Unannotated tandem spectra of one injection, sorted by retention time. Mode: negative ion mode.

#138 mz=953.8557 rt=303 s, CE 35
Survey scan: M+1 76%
(699.1184, 14)
(699.7393, 89)
(807.6645, 5)
(863.1218, 4)
(879.3825, 8)
(907.5026, 4)
(909.0391, 3)
(937.8432, 100)

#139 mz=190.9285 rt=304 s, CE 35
(146.8348, 100)

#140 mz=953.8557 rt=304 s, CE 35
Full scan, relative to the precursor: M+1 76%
(700.3110, 29)
(765.4708, 18)
(807.8163, 25)
(808.5412, 40)
(848.5290, 21)
(864.3450, 100)
(865.2892, 38)
(879.9122, 41)
(881.2845, 88)
(882.5527, 17)
(908.0892, 24)
(909.0829, 39)
(910.5738, 19)
(911.3117, 18)
(920.7081, 19)
(931.4374, 42)
(936.2349, 22)
(938.7326, 18)

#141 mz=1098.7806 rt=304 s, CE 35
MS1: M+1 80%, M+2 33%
(952.1649, 100)
(1008.0631, 87)
(1030.6787, 37)
(1053.5381, 39)
(1078.1729, 36)

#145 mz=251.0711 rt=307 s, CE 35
(163.0435, 5)
(165.1801, 3)
(192.9024, 8)
(204.9723, 13)
(206.9961, 58)
(209.1911, 3)
(220.0927, 4)
(223.1202, 62)
(232.9970, 100)
(233.9244, 10)

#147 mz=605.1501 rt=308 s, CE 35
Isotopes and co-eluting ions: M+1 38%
(269.1944, 100)
(412.8694, 6)
(473.2802, 42)
(516.4279, 6)
(521.3983, 9)
(531.5556, 10)
(545.2275, 43)
(553.6758, 33)
(558.5869, 29)
(563.3401, 97)
(569.4510, 11)
(573.5728, 14)
(581.6705, 6)
(582.3077, 6)
(583.6849, 48)
(587.3636, 4)
(591.7501, 5)
(595.8337, 47)

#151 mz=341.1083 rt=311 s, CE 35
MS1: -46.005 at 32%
(100.9818, 10)
(112.9839, 10)
(143.1119, 11)
(154.8840, 3)
(161.1069, 13)
(164.1269, 4)
(179.0678, 100)
(249.1857, 5)
(250.9222, 12)
(268.1987, 6)
(279.2635, 5)
(280.9818, 3)
(283.1239, 4)
(295.1011, 63)
(296.8416, 77)
(308.8501, 4)
(322.6663, 18)
(323.3331, 10)

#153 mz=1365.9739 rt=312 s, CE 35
(1005.8861, 14)
(1106.0061, 17)
(1205.9543, 100)
(1260.2257, 6)
(1337.2797, 4)

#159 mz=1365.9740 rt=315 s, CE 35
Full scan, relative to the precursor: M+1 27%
(1105.7589, 88)
(1205.7163, 100)

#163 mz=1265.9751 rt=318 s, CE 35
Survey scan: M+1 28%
(1105.9570, 100)

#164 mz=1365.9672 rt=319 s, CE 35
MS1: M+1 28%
(723.6624, 14)
(1105.9081, 51)
(1205.8323, 100)

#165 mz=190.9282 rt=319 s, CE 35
(84.9358, 4)
(127.0650, 4)
(146.9275, 100)
(173.0025, 4)

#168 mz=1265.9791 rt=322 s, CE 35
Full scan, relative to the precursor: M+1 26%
(997.1517, 5)
(1005.9371, 11)
(1105.7871, 100)
(1197.5812, 4)
(1230.0428, 9)
(1243.7234, 7)
(1246.1948, 8)
(1255.8682, 5)

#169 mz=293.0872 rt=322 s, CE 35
(99.0012, 7)
(113.1402, 12)
(130.9705, 48)
(160.9897, 100)
(173.0852, 21)
(190.9856, 7)
(203.0511, 36)
(219.0048, 20)
(221.2782, 9)
(233.2354, 40)
(236.1418, 22)
(247.0450, 16)
(249.0023, 48)
(262.9105, 37)
(265.0848, 17)
(274.8990, 93)
(277.0171, 8)
(278.1336, 9)

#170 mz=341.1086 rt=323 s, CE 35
(113.0171, 5)
(143.1392, 5)
(160.9101, 6)
(163.1106, 4)
(179.1436, 50)
(184.1828, 7)
(254.0393, 8)
(268.0257, 4)
(281.0251, 5)
(294.9517, 58)
(296.9023, 100)
(297.7896, 19)
(312.9281, 33)
(314.1045, 4)
(317.0502, 4)
(322.8632, 24)
(324.1204, 8)
(331.9364, 11)

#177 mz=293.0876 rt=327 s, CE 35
(89.0874, 12)
(100.8749, 28)
(130.8731, 12)
(148.9806, 12)
(155.1602, 14)
(161.1284, 92)
(175.0972, 35)
(203.1068, 18)
(221.2150, 14)
(233.1145, 28)
(243.0355, 11)
(246.7307, 25)
(248.9672, 100)
(251.1504, 25)
(262.8426, 27)
(265.2340, 22)
(275.0210, 54)
(278.9750, 8)

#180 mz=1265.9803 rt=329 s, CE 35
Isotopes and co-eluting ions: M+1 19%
(906.0328, 2)
(1005.9641, 2)
(1105.7903, 100)
(1231.0138, 2)
(1245.8914, 6)

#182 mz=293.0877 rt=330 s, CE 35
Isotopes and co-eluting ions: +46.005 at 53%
(113.0388, 13)
(131.0756, 49)
(147.1835, 6)
(148.8615, 8)
(160.9520, 100)
(201.1110, 7)
(202.9665, 8)
(214.9904, 8)
(218.8882, 11)
(233.2170, 28)
(234.1422, 7)
(236.1652, 27)
(247.0231, 27)
(248.8539, 58)
(263.0647, 16)
(265.1373, 17)
(274.9998, 61)
(280.9501, 6)

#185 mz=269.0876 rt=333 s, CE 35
(106.9590, 5)
(117.0131, 3)
(149.0079, 21)
(151.0750, 11)
(169.2128, 5)
(181.1176, 6)
(182.9830, 12)
(185.0939, 6)
(195.7960, 4)
(196.9828, 3)
(201.1109, 20)
(223.0865, 74)
(224.2021, 12)
(225.0559, 100)
(226.0121, 10)
(227.1484, 19)
(241.0886, 8)
(250.8921, 20)

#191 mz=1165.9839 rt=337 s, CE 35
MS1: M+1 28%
(906.0437, 8)
(1003.1611, 7)
(1005.9902, 100)

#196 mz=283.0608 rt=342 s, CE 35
(162.9743, 3)
(185.0120, 2)
(224.1516, 2)
(237.1131, 6)
(238.8445, 16)
(254.8269, 2)
(264.8881, 5)
(268.0617, 100)
(269.0094, 6)

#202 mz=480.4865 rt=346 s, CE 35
(151.8902, 23)
(260.9834, 17)
(286.7844, 16)
(377.4359, 17)
(381.9954, 37)
(391.9069, 34)
(392.8128, 15)
(393.8416, 26)
(406.7304, 81)
(410.3297, 24)
(418.6877, 25)
(433.7724, 19)
(434.8160, 25)
(436.8242, 72)
(443.3785, 49)
(458.7347, 73)
(461.7499, 100)
(462.7516, 49)

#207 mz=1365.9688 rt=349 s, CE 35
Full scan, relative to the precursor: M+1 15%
(1204.2833, 8)
(1205.4398, 5)
(1206.0521, 100)

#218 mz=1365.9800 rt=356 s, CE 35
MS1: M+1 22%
(1006.2484, 6)
(1105.8522, 46)
(1205.8134, 100)
(1342.2521, 12)

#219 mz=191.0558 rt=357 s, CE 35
(84.9006, 5)
(92.9669, 2)
(110.9677, 3)
(127.0241, 2)
(146.8761, 100)
(173.0800, 4)

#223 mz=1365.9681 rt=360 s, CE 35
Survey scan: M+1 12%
(844.2632, 5)
(1106.1384, 6)
(1205.7231, 100)
(1310.2786, 5)
(1327.0050, 11)
(1345.9314, 3)

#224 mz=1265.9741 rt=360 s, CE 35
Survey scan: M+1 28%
(1006.3536, 4)
(1105.8994, 100)
(1208.8633, 15)
(1220.9364, 7)

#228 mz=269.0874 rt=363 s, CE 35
(149.0318, 26)
(151.0358, 17)
(168.8852, 3)
(181.0946, 4)
(183.0786, 11)
(185.1866, 3)
(197.1449, 4)
(201.1524, 23)
(202.9190, 2)
(223.0433, 100)
(223.8857, 4)
(225.1334, 84)
(226.2348, 9)
(227.2334, 11)
(228.9844, 3)
(239.2103, 3)
(241.0828, 3)
(250.8159, 10)

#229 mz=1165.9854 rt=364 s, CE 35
(1005.9777, 100)
(1042.8712, 3)

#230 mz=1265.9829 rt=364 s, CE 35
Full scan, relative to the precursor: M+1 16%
(791.2856, 4)
(906.1531, 4)
(1005.7634, 35)
(1106.0256, 100)
(1175.5333, 3)

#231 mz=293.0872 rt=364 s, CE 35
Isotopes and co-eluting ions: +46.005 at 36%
(101.1074, 22)
(131.0687, 32)
(142.9867, 48)
(145.1657, 14)
(161.0452, 100)
(174.9354, 29)
(203.1913, 26)
(205.0058, 17)
(218.9707, 18)
(221.2565, 57)
(222.2280, 16)
(233.0753, 50)
(236.0743, 49)
(247.0673, 31)
(249.0348, 77)
(262.9426, 64)
(275.2330, 69)
(290.8846, 17)

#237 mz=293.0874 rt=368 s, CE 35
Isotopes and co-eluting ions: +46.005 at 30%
(130.9243, 50)
(160.9547, 100)
(162.8686, 12)
(174.9124, 24)
(192.9849, 23)
(197.1301, 22)
(203.0026, 31)
(221.0059, 12)
(233.0374, 36)
(236.1945, 43)
(236.8924, 9)
(247.0253, 38)
(249.0431, 99)
(251.1178, 11)
(262.7483, 61)
(265.0483, 17)
(274.8992, 86)
(277.9724, 18)

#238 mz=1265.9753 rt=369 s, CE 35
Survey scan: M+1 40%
(1005.9388, 20)
(1105.9429, 100)
(1205.8629, 4)

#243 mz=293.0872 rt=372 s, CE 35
(89.0861, 5)
(160.9589, 100)
(171.0110, 5)
(173.1903, 22)
(190.9934, 5)
(195.1234, 13)
(203.1739, 4)
(220.8722, 24)
(222.0833, 16)
(233.0776, 16)
(236.9603, 4)
(247.0069, 32)
(249.1476, 30)
(250.2291, 6)
(263.0648, 29)
(265.2536, 5)
(274.9679, 35)
(293.0862, 38)

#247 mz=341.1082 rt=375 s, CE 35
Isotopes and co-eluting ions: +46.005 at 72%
(119.0482, 8)
(143.1146, 7)
(160.8344, 8)
(179.0539, 97)
(225.1096, 5)
(250.9345, 11)
(251.7703, 5)
(252.8268, 10)
(253.7249, 5)
(268.2680, 4)
(281.1956, 6)
(282.2399, 8)
(294.9245, 64)
(296.7885, 100)
(297.8522, 17)
(312.8782, 8)
(322.9563, 30)
(331.8309, 26)

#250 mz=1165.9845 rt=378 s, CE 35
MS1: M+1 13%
(806.1236, 8)
(906.1547, 13)
(1005.9050, 100)

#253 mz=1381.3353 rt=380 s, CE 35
(1349.2380, 100)

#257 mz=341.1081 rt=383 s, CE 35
(113.1123, 12)
(161.0746, 9)
(164.0911, 4)
(179.0288, 56)
(236.9152, 3)
(242.1978, 8)
(250.9669, 10)
(252.9641, 3)
(279.0737, 5)
(279.8031, 7)
(294.8515, 53)
(296.7754, 100)
(297.9629, 8)
(313.1045, 19)
(314.9833, 6)
(322.9734, 46)

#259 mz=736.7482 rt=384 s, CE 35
(577.2158, 10)
(650.1492, 5)
(652.6534, 5)
(682.1750, 14)
(690.6701, 100)
(692.1591, 8)
(718.4377, 4)

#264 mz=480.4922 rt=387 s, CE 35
(314.8857, 16)
(333.9149, 17)
(381.8660, 19)
(391.7665, 25)
(405.8349, 17)
(433.9980, 25)
(434.8794, 58)
(435.7817, 100)
(437.7196, 37)
(452.2892, 11)
(462.7761, 12)

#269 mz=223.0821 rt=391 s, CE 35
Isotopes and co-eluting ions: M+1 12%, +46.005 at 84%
(163.0357, 100)
(179.0721, 3)

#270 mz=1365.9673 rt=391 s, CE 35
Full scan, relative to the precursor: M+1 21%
(1105.4502, 32)
(1205.8435, 100)
(1206.4568, 4)

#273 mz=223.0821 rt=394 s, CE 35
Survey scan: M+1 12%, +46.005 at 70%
(163.0473, 100)
(179.0749, 3)
(205.0665, 5)

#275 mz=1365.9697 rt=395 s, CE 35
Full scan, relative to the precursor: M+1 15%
(1006.0782, 23)
(1106.0232, 13)
(1205.7988, 100)
(1320.6093, 7)

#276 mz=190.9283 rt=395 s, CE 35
(84.9794, 4)
(87.0604, 3)
(127.0876, 6)
(146.9520, 100)
(171.0658, 3)
(173.1202, 5)

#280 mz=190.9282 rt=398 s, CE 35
(85.0201, 5)
(93.0109, 2)
(126.9430, 5)
(146.9534, 100)
(172.9873, 8)

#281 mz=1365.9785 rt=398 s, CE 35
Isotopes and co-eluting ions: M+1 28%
(1105.9694, 11)
(1205.8029, 100)

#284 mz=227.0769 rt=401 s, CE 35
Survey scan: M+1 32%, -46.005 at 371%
(180.9737, 100)
(182.9902, 6)
(197.0567, 3)
(209.0097, 34)
(211.1265, 3)

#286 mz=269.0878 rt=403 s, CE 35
(149.0444, 26)
(149.9324, 4)
(150.9122, 12)
(151.9549, 3)
(159.0119, 15)
(179.8963, 3)
(180.9603, 11)
(181.8447, 5)
(183.0527, 21)
(196.9262, 7)
(201.1153, 21)
(209.2532, 2)
(222.9891, 100)
(225.0574, 83)
(226.7816, 28)
(227.7888, 5)
(241.1246, 3)
(250.8597, 31)

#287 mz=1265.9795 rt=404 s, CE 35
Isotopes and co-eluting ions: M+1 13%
(1005.8573, 15)
(1105.9731, 100)
(1236.7561, 16)

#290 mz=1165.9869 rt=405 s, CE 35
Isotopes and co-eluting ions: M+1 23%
(905.8326, 3)
(1005.9290, 100)
(1134.4749, 2)

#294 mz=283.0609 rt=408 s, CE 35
(163.0104, 2)
(237.1206, 4)
(239.1365, 9)
(265.0555, 4)
(268.0156, 100)

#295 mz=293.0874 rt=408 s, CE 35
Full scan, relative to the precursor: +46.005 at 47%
(101.0347, 10)
(131.0133, 100)
(148.8532, 20)
(161.0078, 26)
(164.9865, 27)
(172.8878, 16)
(175.1748, 11)
(203.0090, 25)
(232.9254, 23)
(236.2776, 40)
(246.9923, 63)
(249.2623, 15)
(262.7274, 26)
(265.0972, 31)
(274.9496, 39)
(278.0947, 8)
(280.9880, 18)

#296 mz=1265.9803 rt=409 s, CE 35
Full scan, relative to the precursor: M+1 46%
(1005.5178, 5)
(1006.1700, 7)
(1105.8169, 100)
(1106.4386, 3)

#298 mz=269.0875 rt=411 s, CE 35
(120.9863, 2)
(148.9776, 18)
(151.0742, 13)
(179.0824, 3)
(181.0547, 7)
(183.0535, 9)
(195.0137, 3)
(197.1161, 3)
(201.0858, 17)
(223.0822, 100)
(225.0252, 76)
(226.1290, 4)
(227.1324, 17)
(240.8330, 3)
(250.8916, 13)
(269.0843, 52)

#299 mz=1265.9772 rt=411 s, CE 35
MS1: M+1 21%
(1105.9301, 100)
(1233.4469, 15)
(1242.7511, 5)

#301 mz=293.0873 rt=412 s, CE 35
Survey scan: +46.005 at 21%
(101.0295, 22)
(125.1584, 12)
(131.1306, 9)
(145.0440, 7)
(159.1831, 12)
(161.0096, 100)
(162.9456, 10)
(174.9109, 81)
(187.0860, 6)
(203.2357, 11)
(221.0739, 46)
(233.2039, 20)
(238.1762, 8)
(246.8138, 46)
(249.0859, 56)
(250.2212, 15)
(265.0478, 18)
(274.7817, 35)

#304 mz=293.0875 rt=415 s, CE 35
(161.0942, 64)
(173.0928, 46)
(175.1339, 15)
(195.1647, 9)
(203.0413, 18)
(207.0536, 17)
(221.0864, 15)
(231.1311, 12)
(233.1725, 14)
(236.0188, 24)
(247.0119, 64)
(249.0051, 66)
(263.0673, 44)
(274.9589, 100)
(275.7504, 9)
(277.9905, 10)
(281.0317, 28)
(282.9909, 10)

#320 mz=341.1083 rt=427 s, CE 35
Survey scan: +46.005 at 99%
(143.0468, 5)
(161.0824, 6)
(179.0395, 48)
(193.0430, 3)
(223.2816, 3)
(251.1547, 17)
(256.1531, 3)
(279.2352, 3)
(280.7473, 4)
(294.9703, 62)
(295.8225, 3)
(296.8527, 100)
(297.8406, 10)
(312.8454, 10)
(313.9052, 2)
(318.7799, 5)
(322.8456, 34)
(332.1744, 3)

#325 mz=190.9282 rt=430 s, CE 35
(85.0076, 5)
(93.0106, 2)
(126.9236, 6)
(146.9085, 100)
(173.0666, 7)

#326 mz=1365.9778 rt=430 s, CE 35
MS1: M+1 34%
(1105.9894, 3)
(1205.7810, 100)
(1277.4176, 2)
(1349.7517, 2)

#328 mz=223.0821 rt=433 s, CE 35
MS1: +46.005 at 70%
(163.1110, 100)
(178.9862, 2)

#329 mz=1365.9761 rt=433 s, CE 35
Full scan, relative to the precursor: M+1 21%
(1105.8640, 8)
(1185.9279, 2)
(1205.8513, 100)

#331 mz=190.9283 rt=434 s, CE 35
(85.0707, 3)
(86.9371, 4)
(93.0216, 5)
(111.0701, 3)
(127.0486, 8)
(146.9364, 100)
(161.0168, 3)
(170.9621, 5)
(172.9808, 8)

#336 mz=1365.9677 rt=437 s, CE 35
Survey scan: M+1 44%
(1005.9042, 8)
(1106.0197, 12)
(1205.8823, 100)

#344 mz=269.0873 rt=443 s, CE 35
(107.0560, 3)
(117.1602, 5)
(149.0025, 27)
(151.0375, 20)
(158.9602, 4)
(161.0581, 2)
(182.9824, 10)
(190.9771, 3)
(197.0170, 4)
(201.0520, 23)
(222.9860, 94)
(224.1279, 7)
(225.0399, 100)
(226.1044, 10)
(227.1290, 10)
(240.9604, 5)
(250.8471, 16)
(254.0265, 2)

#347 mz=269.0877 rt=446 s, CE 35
(149.0770, 29)
(150.8359, 12)
(159.0350, 8)
(179.9176, 3)
(181.1538, 7)
(183.2104, 6)
(185.1832, 5)
(197.2122, 8)
(201.1134, 21)
(213.1912, 2)
(223.0237, 100)
(225.1487, 89)
(226.1100, 15)
(227.0365, 18)
(228.1118, 4)
(238.9821, 3)
(241.0784, 12)
(251.0233, 15)

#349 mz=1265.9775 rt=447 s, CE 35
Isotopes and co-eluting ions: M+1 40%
(470.1281, 5)
(906.3464, 14)
(1005.8921, 33)
(1105.9583, 100)
(1245.9390, 3)

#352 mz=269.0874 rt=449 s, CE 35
(149.0520, 31)
(150.9690, 24)
(159.1084, 6)
(161.0162, 2)
(180.9646, 12)
(182.9888, 14)
(196.9347, 10)
(201.1154, 15)
(202.0569, 2)
(202.9900, 2)
(223.1132, 100)
(224.0674, 3)
(225.0289, 88)
(226.1359, 16)
(226.9357, 10)
(241.1507, 6)
(250.9688, 11)

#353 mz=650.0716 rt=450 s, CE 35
(335.7469, 10)
(366.0587, 13)
(420.1333, 31)
(603.6263, 100)
(605.9324, 24)
(606.7020, 42)
(624.4764, 34)
(631.2547, 11)

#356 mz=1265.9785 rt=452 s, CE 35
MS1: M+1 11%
(804.2488, 3)
(1005.9663, 5)
(1105.7784, 100)
(1106.4382, 2)
(1114.7229, 7)

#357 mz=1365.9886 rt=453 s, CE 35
(1105.7395, 10)
(1205.9563, 100)
(1343.4927, 7)

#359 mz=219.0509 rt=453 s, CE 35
(104.9391, 4)
(146.9067, 19)
(157.0003, 4)
(158.1379, 14)
(173.0630, 100)
(174.0014, 4)
(174.9011, 36)
(177.0108, 18)
(190.8956, 9)
(200.8110, 8)

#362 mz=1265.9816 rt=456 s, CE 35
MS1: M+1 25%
(857.9495, 3)
(1005.9089, 15)
(1105.8942, 100)
(1253.0096, 7)

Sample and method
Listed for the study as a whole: Petroselinum crispum, blank sample
Mass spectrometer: LTQ-FT (Thermo Fisher Scientific)
Run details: organism: Petroselinum crispum; treatment: greenhouse grown, 15N labeled; tissue: shoot; cultivar: Paramount
Dataset: LC-MS analysis of parsley
Accession: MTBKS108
